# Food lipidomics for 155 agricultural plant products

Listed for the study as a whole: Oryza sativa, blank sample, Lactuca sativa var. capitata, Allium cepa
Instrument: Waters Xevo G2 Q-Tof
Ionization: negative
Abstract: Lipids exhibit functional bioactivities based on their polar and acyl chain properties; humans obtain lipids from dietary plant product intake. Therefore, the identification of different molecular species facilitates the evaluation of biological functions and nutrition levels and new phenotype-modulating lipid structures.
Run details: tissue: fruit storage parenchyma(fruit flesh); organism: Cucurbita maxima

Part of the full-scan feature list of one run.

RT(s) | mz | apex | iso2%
4 | 162.842 | 5.2e2 | -
4 | 261.885 | 2.3e2 | -
5 | 160.843 | 6.1e2 | -
5 | 322.713 | 3.7e2 | -
5 | 141.870 | 3.7e2 | -
5 | 320.716 | 2.7e2 | -
5 | 180.838 | 7.2e2 | -
5 | 142.881 | 3.2e2 | -
6 | 210.946 | 6.8e2 | -
6 | 221.839 | 3.6e2 | -
6 | 341.044 | 2.5e2 | -
6 | 144.881 | 2.4e2 | -
6 | 203.941 | 2.4e2 | -
6 | 210.896 | 2.4e2 | -
6 | 178.976 | 3.0e2 | -
6 | 274.742 | 2.4e2 | -
7 | 219.844 | 5.5e2 | -
7 | 136.862 | 5.0e2 | -
7 | 164.838 | 2.5e2 | -
7 | 341.050 | 4.5e2 | -
7 | 206.973 | 3.5e2 | -
7 | 189.855 | 3.3e2 | -
7 | 178.981 | 2.5e2 | -
8 | 143.864 | 3.0e2 | -
8 | 132.867 | 5.9e2 | -
8 | 168.881 | 2.6e2 | -
8 | 141.870 | 4.8e2 | -
8 | 144.878 | 3.1e2 | -
9 | 160.840 | 6.5e2 | -
9 | 320.714 | 3.6e2 | -
9 | 669.446 | 2.9e2 | -
9 | 256.955 | 3.6e2 | -
10 | 182.836 | 2.7e2 | -
10 | 168.903 | 2.2e2 | -
10 | 164.834 | 2.9e2 | -
10 | 232.765 | 2.7e2 | -
10 | 102.944 | 2.4e2 | -
11 | 210.950 | 7.1e2 | -
11 | 187.861 | 7.7e2 | -
12 | 182.922 | 5.5e2 | -
12 | 137.012 | 4.5e2 | -
12 | 136.862 | 4.2e2 | -
12 | 132.863 | 5.5e2 | -
12 | 341.045 | 2.8e2 | -
13 | 206.971 | 3.7e2 | -
13 | 252.993 | 2.7e2 | -
13 | 137.004 | 2.5e2 | -
13 | 182.835 | 2.4e2 | -
14 | 455.105 | 6.1e2 | -
15 | 225.059 | 4.7e2 | -
15 | 149.058 | 3.2e2 | -
15 | 128.033 | 2.7e2 | -
15 | 426.073 | 2.3e2 | -
16 | 147.029 | 7.0e2 | -
16 | 112.988 | 6.1e2 | -
16 | 203.082 | 5.6e2 | -
16 | 194.082 | 3.9e2 | -
16 | 265.071 | 3.2e2 | -
17 | 461.166 | 4.6e2 | -
18 | 425.134 | 6.3e2 | -
18 | 133.050 | 3.9e2 | -
18 | 173.007 | 3.0e2 | -
18 | 767.196 | 3.4e2 | -
19 | 137.010 | 4.2e2 | -
19 | 144.043 | 3.7e2 | -
19 | 215.032 | 3.0e2 | -
19 | 173.107 | 2.4e2 | -
20 | 178.975 | 3.6e2 | -
20 | 182.922 | 3.9e2 | -
21 | 421.161 | 4.3e2 | -
21 | 136.865 | 3.0e2 | -
21 | 342.117 | 4.6e2 | -
21 | 252.995 | 3.7e2 | -
21 | 162.839 | 4.5e2 | -
21 | 164.836 | 2.3e2 | -
22 | 322.722 | 2.7e2 | -
22 | 144.879 | 2.7e2 | -
22 | 122.032 | 2.7e2 | -
23 | 187.862 | 4.5e2 | -
23 | 219.853 | 3.5e2 | -
23 | 320.724 | 3.8e2 | -
23 | 278.743 | 2.3e2 | -
24 | 252.990 | 4.4e2 | -
24 | 142.884 | 3.7e2 | -
24 | 274.745 | 2.6e2 | -
24 | 102.951 | 7.3e2 | -
24 | 278.737 | 3.3e2 | -
24 | 230.767 | 7.3e2 | -
24 | 136.909 | 5.3e2 | -
25 | 228.979 | 3.4e2 | -
25 | 180.972 | 2.3e2 | -
25 | 212.888 | 2.3e2 | -
25 | 276.739 | 3.5e2 | -
25 | 234.756 | 4.8e2 | -
25 | 197.893 | 2.4e2 | -
25 | 206.973 | 7.5e2 | -
25 | 180.899 | 2.9e2 | -
25 | 210.898 | 2.8e2 | -
26 | 170.871 | 3.1e2 | -
26 | 669.448 | 2.4e2 | -
26 | 341.052 | 3.8e2 | -
26 | 252.994 | 2.2e2 | -
27 | 144.881 | 2.5e2 | -
27 | 320.710 | 2.3e2 | -
27 | 160.843 | 6.3e2 | -
27 | 168.887 | 5.5e2 | -
27 | 322.717 | 3.4e2 | -
27 | 257.820 | 2.3e2 | -
28 | 146.942 | 2.1e2 | -
28 | 278.737 | 3.7e2 | -
28 | 195.810 | 3.1e2 | -
28 | 174.959 | 2.4e2 | -
29 | 669.448 | 2.7e2 | -
29 | 102.949 | 5.0e2 | -
29 | 221.843 | 3.8e2 | -
29 | 121.044 | 2.3e2 | -
29 | 210.950 | 6.5e2 | -
29 | 178.979 | 3.5e2 | -
30 | 127.049 | 2.5e2 | -
30 | 137.006 | 2.4e2 | -
30 | 180.924 | 7.2e2 | -
30 | 221.837 | 2.5e2 | -
30 | 187.862 | 6.7e2 | -
30 | 219.848 | 6.1e2 | -
30 | 106.041 | 2.2e2 | -
31 | 322.709 | 3.0e2 | -
31 | 209.155 | 2.3e2 | -
31 | 136.864 | 3.7e2 | -
31 | 206.969 | 6.3e2 | -
32 | 109.039 | 7.6e2 | -
32 | 322.713 | 3.5e2 | -
32 | 252.993 | 2.7e2 | -
32 | 180.921 | 7.0e2 | -
32 | 197.808 | 5.7e2 | -
33 | 256.951 | 5.3e2 | -
34 | 669.451 | 2.6e2 | -
34 | 303.936 | 2.5e2 | -
34 | 137.010 | 2.3e2 | -
34 | 341.047 | 4.2e2 | -
34 | 146.939 | 2.7e2 | -
34 | 182.923 | 6.4e2 | -
34 | 180.922 | 5.3e2 | -
35 | 206.975 | 4.0e2 | -
35 | 295.043 | 2.5e2 | -
35 | 144.880 | 6.1e2 | -
35 | 219.845 | 5.0e2 | -
35 | 187.864 | 3.8e2 | -
35 | 197.804 | 2.4e2 | -
36 | 106.041 | 2.2e2 | -
36 | 320.718 | 4.1e2 | -
36 | 322.718 | 3.3e2 | -
36 | 189.858 | 4.2e2 | -
36 | 174.956 | 3.3e2 | -
36 | 221.842 | 3.2e2 | -
37 | 187.859 | 4.5e2 | -
37 | 143.862 | 3.2e2 | -
37 | 221.847 | 2.9e2 | -
37 | 341.047 | 3.2e2 | -
38 | 141.868 | 5.7e2 | -
38 | 341.053 | 3.5e2 | -
38 | 322.707 | 3.3e2 | -
39 | 322.715 | 3.0e2 | -
39 | 166.906 | 2.8e2 | -
39 | 134.868 | 4.8e2 | -
39 | 221.840 | 3.5e2 | -
39 | 276.739 | 2.6e2 | -
40 | 320.719 | 3.4e2 | -
40 | 182.920 | 5.7e2 | -
40 | 252.994 | 3.2e2 | -
40 | 178.983 | 3.0e2 | -
40 | 236.106 | 2.7e2 | -
40 | 182.957 | 2.5e2 | -
41 | 178.975 | 3.9e2 | -
41 | 214.882 | 2.2e2 | -
41 | 164.834 | 3.0e2 | -
41 | 144.878 | 2.2e2 | -
42 | 141.871 | 6.6e2 | -
42 | 132.870 | 5.0e2 | -
42 | 142.882 | 2.2e2 | -
42 | 136.862 | 3.8e2 | -
43 | 143.866 | 2.9e2 | -
43 | 197.805 | 2.9e2 | -
44 | 141.868 | 6.2e2 | -
44 | 168.886 | 3.0e2 | -
44 | 182.923 | 2.6e2 | -
44 | 109.043 | 3.8e2 | -
45 | 137.009 | 5.9e2 | -
45 | 106.040 | 3.8e2 | -
45 | 256.954 | 2.4e2 | -
45 | 132.868 | 5.0e2 | -
45 | 294.178 | 2.7e2 | -
46 | 221.844 | 2.8e2 | -
46 | 320.724 | 4.7e2 | -
46 | 276.741 | 4.6e2 | -
46 | 219.845 | 4.0e2 | -
46 | 252.999 | 2.2e2 | -
46 | 206.972 | 5.3e2 | -
46 | 293.173 | 5.3e2 | -
47 | 180.922 | 5.0e2 | -
47 | 197.808 | 2.9e2 | -
